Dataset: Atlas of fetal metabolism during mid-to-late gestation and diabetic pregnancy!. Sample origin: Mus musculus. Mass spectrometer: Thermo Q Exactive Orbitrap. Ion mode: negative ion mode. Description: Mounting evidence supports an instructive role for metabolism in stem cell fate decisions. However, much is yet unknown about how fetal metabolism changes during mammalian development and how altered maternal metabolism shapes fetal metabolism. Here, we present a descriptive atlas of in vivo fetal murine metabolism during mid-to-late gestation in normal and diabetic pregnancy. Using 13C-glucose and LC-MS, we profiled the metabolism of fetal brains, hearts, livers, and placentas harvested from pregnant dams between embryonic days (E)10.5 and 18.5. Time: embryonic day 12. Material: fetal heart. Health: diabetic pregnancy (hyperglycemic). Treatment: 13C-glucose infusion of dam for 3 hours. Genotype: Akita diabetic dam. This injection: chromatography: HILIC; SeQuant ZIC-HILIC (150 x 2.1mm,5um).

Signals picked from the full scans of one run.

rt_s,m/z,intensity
499,420.1162,2.5e4
499,365.0486,2.5e4
499,313.0026,2.4e4
499,391.0306,2.1e4
503,363.0318,2.1e5
503,381.0422,1.8e5
503,273.0006,1.3e5
503,280.1024,1.1e5
503,337.0397,7.0e4
503,191.0110,5.1e4
503,409.0410,4.8e4
503,147.0235,3.6e4
503,366.0411,2.6e4
503,551.1438,2.6e4
503,237.0903,2.4e4
503,260.0221,2.0e4
503,390.9797,1.8e4
506,291.0111,1.3e5
506,229.0816,6.7e4
506,427.0513,6.0e4
506,152.9788,4.3e4
506,147.0221,4.0e4
506,191.0889,3.9e4
506,147.0756,3.5e4
506,393.0928,3.4e4
506,213.0002,2.9e4
506,789.1363,2.0e4
506,293.0114,1.9e4
509,119.0242,1.8e5
509,258.0371,1.4e5
509,515.0527,8.5e4
509,533.0633,6.2e4
509,248.0398,6.1e4
509,120.9791,5.7e4
509,839.0876,5.5e4
509,421.1143,3.9e4
509,243.0860,2.6e4
509,328.0440,2.4e4
509,91.0295,2.4e4
509,391.0630,2.2e4
512,611.0877,2.1e5
512,361.0161,1.8e5
512,232.0090,1.7e5
512,628.0536,1.6e5
512,175.0232,1.5e5
512,379.0265,1.4e5
512,303.5352,1.3e5
512,817.1064,8.7e4
512,178.0333,8.0e4
512,305.5421,7.8e4
512,448.1108,7.5e4
512,171.0396,6.2e4
512,616.1463,4.9e4
512,382.0358,4.6e4
512,189.0499,4.5e4
512,130.0605,3.8e4
512,326.0370,3.8e4
512,176.0266,3.7e4
512,211.0240,3.4e4
512,222.0065,3.0e4
512,272.0019,2.2e4
512,306.0659,2.1e4
512,259.9833,1.8e4
512,127.0496,1.6e4
515,168.9891,1.6e5
515,207.0131,1.5e5
515,73.0279,1.1e5
515,120.0277,9.6e4
515,150.0382,7.4e4
515,260.9922,7.0e4
515,273.0369,7.0e4
515,112.0387,6.9e4
515,364.0258,6.5e4
515,171.9991,5.1e4
515,190.0165,4.0e4
515,305.0401,3.4e4
515,131.0243,3.0e4
515,177.0301,2.9e4
515,184.9878,2.4e4
515,129.9914,2.2e4
515,339.0553,1.8e4
519,351.0458,1.1e5
519,182.9540,7.2e4
519,373.0275,5.9e4
519,769.0722,5.7e4
519,464.0452,2.6e4
519,184.9509,2.5e4
519,888.1086,2.4e4
519,151.0417,2.1e4
519,115.0488,1.9e4
519,279.0861,1.6e4
519,354.0190,1.6e4
519,74.0313,1.5e4
519,127.0384,1.5e4
519,179.0334,1.5e4
519,100.0104,1.3e4
519,269.2111,1.3e4
522,398.1283,1.9e5
522,239.0330,1.5e5
522,140.0038,6.8e4
522,182.9556,6.5e4
522,233.0765,5.9e4
522,140.0151,4.8e4
522,492.0642,4.5e4
522,195.0284,4.2e4
522,253.0489,3.3e4
522,172.0235,3.3e4
522,140.0021,2.9e4
522,514.0461,2.3e4
522,276.0823,2.2e4
522,157.0127,1.6e4
522,201.0752,1.3e4
522,329.1226,1.1e4
525,139.9926,1.2e5
525,182.9360,8.2e4
525,120.0186,7.4e4
525,140.0296,6.5e4
525,264.0347,5.8e4
525,177.0389,5.3e4
525,140.0535,5.1e4
525,260.0876,5.1e4
525,539.1465,4.9e4
525,323.0762,4.6e4
525,136.9897,3.8e4
525,141.0072,3.7e4
525,294.0816,3.0e4
525,845.1043,2.9e4
525,179.9959,2.8e4
525,350.0478,2.6e4
525,140.0324,2.1e4
525,167.9956,2.0e4
525,280.0119,1.5e4
525,182.9486,1.5e4
528,138.0180,1.7e5
528,422.0481,1.5e5
528,160.0234,1.3e5
528,208.0235,8.2e4
528,585.0491,7.8e4
528,563.0660,7.2e4
528,340.9957,6.1e4
528,704.0846,6.0e4
528,295.0792,5.2e4
528,726.0673,4.5e4
528,219.9767,4.2e4
528,184.9663,4.1e4
528,167.0082,3.5e4
528,492.1161,3.5e4
528,318.9761,3.3e4
528,201.0502,3.0e4
528,123.0182,2.9e4
528,234.0274,2.8e4
528,164.0336,2.6e4
528,179.0083,2.5e4
528,249.0140,2.3e4
528,138.9785,2.3e4
528,464.0942,2.2e4
528,447.0935,2.1e4
528,144.9935,2.0e4
528,748.0484,1.8e4
528,633.1349,1.8e4
528,163.0135,1.4e4
528,155.1061,1.3e4
528,158.0806,1.1e4
528,420.1067,1.1e4
531,193.0338,2.2e5
531,102.0261,1.8e5
531,351.0979,1.8e5
531,219.0607,1.4e5
531,148.0226,1.4e5
531,347.0380,1.3e5
531,103.0295,8.4e4
531,140.0275,8.0e4
531,274.1397,7.8e4
531,266.0870,7.5e4
531,466.0120,6.9e4
531,324.9932,6.4e4
531,407.1052,4.5e4
531,149.0260,4.5e4
531,246.0718,4.3e4
531,607.0308,3.8e4
531,179.9901,3.7e4
531,232.0203,3.4e4
531,370.0292,3.2e4
531,514.0982,2.9e4
531,622.0659,2.8e4
531,318.9851,2.7e4
531,196.0235,2.5e4
531,139.9877,2.4e4
531,295.9650,2.4e4
531,241.9587,2.0e4
531,237.0391,1.9e4
531,177.9660,1.8e4
531,340.9577,1.7e4
531,202.0707,1.3e4
531,233.1016,1.1e4
534,229.0104,2.0e5
534,180.0028,8.7e4
534,201.9846,7.9e4
534,217.9876,7.7e4
534,223.9926,7.7e4
